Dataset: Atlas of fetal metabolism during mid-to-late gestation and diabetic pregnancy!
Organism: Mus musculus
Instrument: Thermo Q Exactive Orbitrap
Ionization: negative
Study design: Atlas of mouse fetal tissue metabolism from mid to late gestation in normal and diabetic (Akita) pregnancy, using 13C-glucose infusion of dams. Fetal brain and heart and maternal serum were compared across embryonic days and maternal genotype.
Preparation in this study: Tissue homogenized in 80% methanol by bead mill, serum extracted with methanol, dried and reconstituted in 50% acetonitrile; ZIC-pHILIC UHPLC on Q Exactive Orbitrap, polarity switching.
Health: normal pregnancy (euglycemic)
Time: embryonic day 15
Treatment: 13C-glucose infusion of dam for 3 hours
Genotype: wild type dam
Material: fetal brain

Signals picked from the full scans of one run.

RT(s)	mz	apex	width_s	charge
545	176.8711	3.2e4	16	-
545	365.0513	3.2e4	13	-
545	115.0348	2.9e4	19	-
545	206.0654	2.8e4	13	-
545	386.9692	2.6e4	19	-
548	118.0120	2.3e5	22	-
548	285.0176	2.0e5	19	-
548	231.9931	1.9e5	22	-
548	278.0297	1.9e5	13	-
548	323.0682	1.8e5	16	-
548	320.0655	1.7e5	16	-
548	274.0243	1.6e5	16	-
548	133.0060	1.5e5	25	-
548	232.9966	1.4e5	22	-
548	510.8577	1.4e5	22	-
548	137.0234	1.3e5	22	-
548	182.9349	1.3e5	69	-
548	133.0194	1.3e5	28	-
548	179.0630	1.2e5	16	-
548	133.0328	1.1e5	25	-
548	275.0276	9.9e4	13	-
548	194.9721	9.7e4	25	-
548	316.9526	9.6e4	16	-
548	396.9899	9.1e4	22	-
548	237.9795	8.1e4	13	-
548	72.9914	7.8e4	28	-
548	276.0307	7.4e4	16	-
548	72.0156	6.9e4	25	-
548	201.0366	6.3e4	25	-
548	367.1034	5.7e4	16	-
548	374.9459	5.2e4	13	-
548	608.8339	5.0e4	19	-
548	284.0212	4.7e4	13	-
548	280.0350	4.5e4	35	-
548	139.0053	4.3e4	22	-
548	355.0087	4.1e4	22	-
548	96.9620	3.7e4	32	-
548	154.9946	3.6e4	13	-
548	394.8443	3.6e4	22	-
548	630.8147	3.5e4	13	-
548	601.9855	3.4e4	22	-
548	235.0123	3.2e4	16	-
548	141.0172	3.1e4	47	-
548	256.9089	3.1e4	22	-
548	143.0333	2.9e4	75	-
548	94.9892	2.4e4	302	-
552	134.0332	2.0e5	25	-
552	269.9766	2.0e5	13	-
552	133.9999	1.8e5	28	-
552	299.0136	1.7e5	28	-
552	135.0370	1.6e5	13	-
552	133.0551	1.5e5	19	-
552	291.0384	1.4e5	16	-
552	135.0031	1.4e5	22	-
552	134.0111	1.3e5	19	-
552	179.0822	1.2e5	22	-
552	394.0657	1.1e5	16	-
552	179.0299	1.1e5	25	-
552	292.0419	1.0e5	19	-
552	364.9427	1.0e5	13	-
552	132.9918	1.0e5	22	-
552	402.9664	9.4e4	22	-
552	312.9760	7.9e4	22	-
552	133.0016	7.8e4	22	-
552	293.0452	6.6e4	16	-
552	410.9522	6.0e4	16	-
552	434.8621	5.7e4	25	-
552	480.9803	5.4e4	16	-
552	136.0409	5.3e4	16	-
552	270.0278	5.2e4	82	-
552	390.0181	5.1e4	13	-
552	454.8365	4.9e4	25	-
552	115.0157	4.7e4	22	-
552	532.8391	4.6e4	19	-
552	73.0189	4.4e4	16	-
552	632.7785	4.1e4	16	-
552	330.8779	3.9e4	19	-
552	406.0319	3.6e4	25	-
552	252.9717	3.4e4	16	-
552	458.8508	3.1e4	16	-
552	195.0199	3.0e4	13	-
552	166.0210	2.7e4	145	-
555	132.9733	1.7e5	32	-
555	348.0240	1.1e5	19	-
555	303.0109	7.5e4	16	-
555	135.0617	7.1e4	16	-
555	534.8016	5.8e4	25	-
555	198.9162	5.3e4	47	-
555	313.9580	5.3e4	28	-
555	306.0209	5.1e4	13	-
555	314.0367	4.8e4	50	-
555	314.0792	4.8e4	54	-
555	226.0014	4.7e4	28	-
555	417.0184	4.5e4	13	-
555	412.8678	4.0e4	25	-
555	304.0142	3.4e4	13	-
555	356.8598	3.3e4	19	-
555	386.0142	2.5e4	13	-
558	380.0210	2.0e5	16	-
558	146.0078	1.9e5	16	-
558	319.0420	1.2e5	28	-
558	535.0344	8.9e4	22	-
558	426.9118	6.9e4	16	-
558	206.9816	6.9e4	31	-
558	390.9528	5.0e4	38	-
558	207.0921	4.8e4	35	-
558	461.0333	4.6e4	16	-
558	207.0220	4.3e4	19	-
558	74.0232	4.0e4	16	-
558	425.0367	3.1e4	16	-
558	281.2667	2.0e4	102	-
561	289.1142	2.2e5	16	-
561	368.9983	1.3e5	19	-
561	346.9462	9.9e4	38	-
561	326.9719	8.0e4	19	-
561	120.5117	7.4e4	19	-
561	522.0379	6.1e4	28	-
561	328.9356	5.9e4	22	-
561	291.1213	5.6e4	12	-
561	179.9958	3.3e4	16	-
561	184.9509	3.0e4	38	-
561	206.0114	2.5e4	19	-
561	321.0484	2.4e4	13	-
564	282.0191	2.2e5	19	2
564	182.0113	1.6e5	22	-
564	294.0453	1.0e5	22	-
564	283.5241	1.0e5	16	2
564	196.0224	9.2e4	25	-
564	290.1177	8.4e4	16	-
564	361.0067	6.8e4	19	-
564	228.9952	6.7e4	16	-
564	207.0028	5.7e4	22	-
564	184.9664	5.0e4	44	-
564	182.9958	4.3e4	38	-
564	587.0272	4.1e4	12	-
564	685.0031	3.7e4	12	-
564	135.0079	2.7e4	29	-
564	206.9318	2.1e4	22	-
567	425.0787	2.1e5	19	1
567	491.0440	1.2e5	19	-
567	195.9583	1.2e5	16	-
567	135.0111	1.1e5	44	-
567	490.9659	1.0e5	12	-
567	285.0291	1.0e5	19	-
567	196.0633	9.1e4	25	-
567	195.9831	8.8e4	19	-
567	135.0440	7.6e4	32	-
567	195.9196	7.1e4	22	-
567	149.9849	5.7e4	22	-
567	315.9492	5.4e4	19	-
567	207.0433	5.0e4	22	-
567	123.9906	4.9e4	19	-
567	106.9791	4.8e4	22	-
567	404.2284	4.5e4	19	-
567	134.9877	4.4e4	41	-
567	196.0276	4.1e4	19	-
567	196.0026	4.0e4	12	-
567	284.5274	3.5e4	12	-
567	135.0494	3.2e4	29	-
567	125.0044	3.1e4	16	-
567	124.0424	2.9e4	12	-
567	101.0035	2.8e4	16	-
570	79.9554	1.6e5	19	-
570	176.0184	1.6e5	22	1
570	371.9446	1.2e5	22	-
570	460.0254	1.1e5	19	-
570	536.0663	7.9e4	16	-
570	97.4908	7.1e4	25	-
570	104.0337	6.2e4	19	-
570	353.9344	5.8e4	25	-
570	217.9726	4.4e4	19	-
570	388.0176	4.2e4	16	-
570	374.0020	3.9e4	19	-
570	701.9392	3.5e4	16	-
570	665.2118	2.1e4	12	-
574	603.9627	2.2e5	25	1
574	195.9615	1.5e5	25	-
574	180.5202	9.0e4	16	-
574	196.9898	6.9e4	25	-
574	195.9982	6.3e4	25	-
574	365.0591	6.1e4	19	-
574	276.9796	6.1e4	22	-
574	195.9156	6.0e4	16	-
574	723.9105	5.5e4	25	-
574	178.9017	5.0e4	48	-
574	124.0203	4.4e4	16	-
574	367.0661	3.9e4	16	-
574	384.0312	3.6e4	22	-
574	196.0090	3.6e4	16	-
574	449.0311	3.6e4	19	-
574	366.0627	3.1e4	12	-
574	139.0132	2.2e4	12	-
574	645.9197	2.2e4	26	-
577	404.9991	2.0e5	19	-
577	500.9696	1.8e5	22	1
577	252.4894	1.6e5	19	-
577	264.4721	1.6e5	22	-
577	625.9318	1.3e5	25	1
577	516.9703	1.3e5	19	2
577	456.0198	1.2e5	16	-
577	511.0019	1.1e5	22	-
577	372.0338	1.1e5	13	-
577	408.0097	9.7e4	19	1
577	135.0698	7.9e4	45	-
577	323.0271	7.1e4	22	-
577	543.9317	6.9e4	25	-
577	407.0075	6.9e4	25	-
577	373.0372	6.5e4	13	-
577	284.9768	6.3e4	22	-
577	176.0378	6.1e4	19	-
577	570.9609	5.9e4	25	1
577	530.9627	5.7e4	22	1
577	369.9554	5.4e4	25	-
577	545.9656	5.3e4	22	-
577	565.9576	5.1e4	19	-
577	177.0414	5.0e4	16	-
577	506.2877	4.1e4	16	-
577	374.0404	4.1e4	13	-
577	200.9923	3.9e4	19	-
577	424.9753	3.6e4	22	-
577	532.9720	3.4e4	16	-
577	448.0380	2.8e4	12	-
577	429.0299	2.6e4	16	-
577	522.9513	2.1e4	22	-
577	126.4974	1.7e4	16	-
577	251.0395	1.7e4	19	-
577	237.0904	1.6e4	455	-
580	318.9991	1.5e5	19	-
580	265.0415	1.5e5	16	-
580	175.0344	1.4e5	19	-
580	262.0315	1.2e5	16	-
580	254.9900	8.0e4	16	-
580	467.0420	6.9e4	19	-
580	135.0228	6.1e4	23	-
580	549.9351	5.9e4	32	1
580	135.0239	5.3e4	23	-
580	317.0976	4.0e4	19	-
580	263.0343	3.9e4	16	-
580	480.9694	3.7e4	16	-
580	576.9470	3.4e4	19	2
580	158.9950	3.4e4	19	-
580	135.0389	3.2e4	23	-
580	641.9092	3.1e4	25	-
580	264.9792	3.1e4	19	-
580	295.0228	2.9e4	19	-
580	308.9768	2.9e4	19	-
580	748.0521	2.4e4	19	-
580	406.0295	2.3e4	23	-
580	583.9631	2.1e4	26	-
580	447.9324	1.9e4	19	-
580	171.0759	1.5e4	511	-
580	307.0058	1.3e4	23	-
583	356.9979	1.6e5	16	-
583	742.0654	9.8e4	19	1
583	313.0335	8.0e4	36	-
583	339.0348	7.5e4	32	-
583	373.0985	5.2e4	16	-
583	310.9871	4.2e4	38	-
583	647.9135	4.0e4	32	-
583	275.0872	3.9e4	19	-
583	378.9794	2.6e4	13	-
583	309.5052	2.4e4	19	-
583	312.4627	2.4e4	19	-
583	745.8933	2.2e4	22	-
583	220.1457	1.9e4	337	-
583	119.0334	1.8e4	385	-
583	236.9013	1.6e4	13	-
583	157.0602	1.5e4	552	-
586	393.0060	4.7e4	16	-
586	388.9641	3.9e4	19	-
586	263.0408	3.7e4	29	-
586	349.0525	3.3e4	23	-
586	105.9343	1.7e4	35	-
590	274.1398	6.8e4	16	-
590	407.0512	6.7e4	19	-
590	182.9794	3.4e4	61	-
590	182.9454	3.0e4	48	-
590	302.1459	2.8e4	13	-
590	361.0169	2.4e4	32	-
590	149.0075	2.3e4	29	-
590	243.0619	2.1e4	26	-
593	325.0638	2.4e5	16	-
593	130.0312	2.4e5	16	-
593	461.0251	2.3e5	16	1
593	443.0144	1.3e5	16	-
593	423.0405	1.1e5	16	-
593	563.1102	8.1e4	16	-
593	118.9969	6.6e4	46	-
593	303.1381	6.0e4	23	-
593	303.2245	5.3e4	16	-
593	521.0176	4.7e4	13	-
593	618.1065	4.4e4	13	-
593	479.0356	4.1e4	13	-
593	158.9424	3.7e4	26	-
593	545.1474	3.7e4	13	-
593	475.0847	3.1e4	13	-
593	200.0548	3.0e4	16	-
593	121.5179	2.9e4	13	-
593	288.0823	2.9e4	16	-
593	252.9231	2.7e4	23	-
593	129.0415	2.2e4	13	-
593	254.0330	2.1e4	36	-
593	130.5328	1.8e4	13	-
593	331.0702	1.7e4	26	-
593	230.9850	1.7e4	411	-
593	238.9091	1.6e4	16	-
593	259.9696	1.4e4	16	-
596	184.9840	2.2e5	26	1
596	489.0741	1.8e5	16	1
596	516.0848	1.1e5	13	-
596	495.1084	5.9e4	16	-
596	492.0841	5.0e4	13	-
596	187.9941	4.9e4	26	-
596	513.1195	3.7e4	13	-
596	194.9045	2.6e4	20	-
596	156.9416	2.1e4	20	-
596	75.7706	2.0e4	17	-
596	499.9858	1.9e4	13	-
596	246.0244	1.7e4	36	-
596	155.0443	1.6e4	16	-
596	192.9182	1.6e4	13	-
599	338.0649	1.1e5	16	-
599	182.8985	7.1e4	51	-
599	168.9796	7.0e4	20	-
599	258.0371	2.4e4	23	-
603	182.9547	9.2e4	96	-
603	655.1067	9.0e4	26	1
603	195.0065	2.6e4	20	-
603	200.9849	2.2e4	42	-
603	189.5025	1.7e4	13	-
606	731.0999	1.3e5	29	1
606	182.9370	1.1e5	125	-
606	380.0136	8.3e4	26	-
606	271.0561	7.5e4	17	-
606	569.5492	6.5e4	20	2
606	334.0249	5.1e4	13	-
606	184.9664	4.9e4	29	-
606	611.0751	3.9e4	16	-
606	184.9512	3.5e4	83	-
606	70.3479	2.6e4	13	-
606	623.1237	2.6e4	13	-
606	747.0684	2.0e4	23	-
606	853.2070	1.8e4	13	-
606	78.7923	1.8e4	20	-
606	182.9267	1.6e4	20	-
609	298.0227	1.3e5	33	-
609	917.2165	1.3e5	13	2
609	333.0270	8.9e4	17	2
609	649.0954	6.9e4	23	1
609	928.2089	6.6e4	13	2
609	966.2043	6.1e4	13	2
609	94.9914	5.8e4	64	-
609	318.0926	5.6e4	20	-
609	822.2296	5.0e4	23	1
609	152.7867	4.9e4	20	-
609	393.0777	4.8e4	17	-
609	203.0421	4.5e4	13	-
609	977.1962	4.2e4	13	2
609	320.0607	4.0e4	19	-
609	639.1020	4.0e4	13	-
609	622.1254	3.5e4	13	2
609	640.1017	3.3e4	13	-
609	304.0597	3.0e4	16	-
609	630.1164	2.8e4	13	-
609	272.0877	2.5e4	13	-
609	184.0598	2.4e4	56	-
609	641.1054	2.4e4	16	-
609	307.1500	2.0e4	36	-
609	185.0802	2.0e4	409	-
609	671.1171	1.8e4	19	-
609	939.1990	1.5e4	13	-
609	91.0489	1.4e4	23	-
609	113.0340	1.3e4	33	-
613	588.0720	1.5e5	19	1
613	182.9547	9.5e4	33	-
613	356.3857	8.8e4	23	3
613	175.9971	8.6e4	16	-
613	254.9806	6.6e4	19	-
613	744.0803	5.8e4	16	1
613	371.5367	5.5e4	16	2
613	267.0375	5.1e4	16	-
613	132.9934	4.0e4	16	-
613	88.9639	3.1e4	20	-
613	267.2884	3.1e4	13	-
613	205.0338	3.0e4	23	-
613	293.5329	2.7e4	16	-
613	152.5330	2.2e4	19	-
613	94.9544	1.8e4	221	-
613	223.0083	1.7e4	19	-
613	138.9859	1.7e4	30	-
613	143.0109	1.3e4	464	-
616	610.1104	1.6e5	19	-
616	182.9900	1.1e5	136	-
616	183.0276	1.0e5	23	-
616	714.2413	9.4e4	16	1
616	209.9745	7.8e4	19	-
616	554.1202	7.1e4	19	1
616	270.9380	6.7e4	19	-
616	287.9521	4.9e4	23	-
616	304.5518	4.3e4	16	-
